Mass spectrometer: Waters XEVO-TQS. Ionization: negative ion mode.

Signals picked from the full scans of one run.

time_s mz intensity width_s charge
512 224.684 1.4e7 82 -
512 247.993 1.4e7 80 -
512 224.492 1.4e7 82 -
512 247.481 1.3e7 65 -
512 158.341 1.3e7 73 -
512 226.798 1.3e7 77 -
512 225.133 1.2e7 84 -
512 169.804 1.2e7 55 -
512 248.121 1.2e7 65 -
512 226.862 1.1e7 80 -
512 157.317 1.1e7 86 -
514 409.672 1.4e7 47 -
514 396.034 1.3e7 55 -
514 225.197 1.0e7 57 -
514 393.153 9.3e6 37 -
514 169.740 8.9e6 51 -
516 396.162 1.4e7 51 -
516 147.070 1.1e7 73 -
516 393.217 8.2e6 16 -
518 410.441 1.4e7 53 -
518 213.030 1.4e7 71 -
518 396.226 1.4e7 49 -
518 409.736 1.3e7 51 -
518 212.710 1.3e7 75 -
518 146.942 1.1e7 77 -
518 395.714 1.1e7 45 -
518 396.547 1.0e7 49 -
518 226.477 9.2e6 49 -
520 410.313 1.4e7 53 -
520 392.961 9.6e6 14 -
522 248.057 1.2e7 71 -
522 156.356 1.1e7 57 -
522 393.025 1.0e7 14 -
524 410.633 1.2e7 43 -
524 396.419 1.2e7 47 -
524 224.364 1.1e7 43 -
526 396.290 1.4e7 47 -
526 396.355 1.3e7 51 -
526 298.644 1.1e7 27 -
526 213.414 1.0e7 16 -
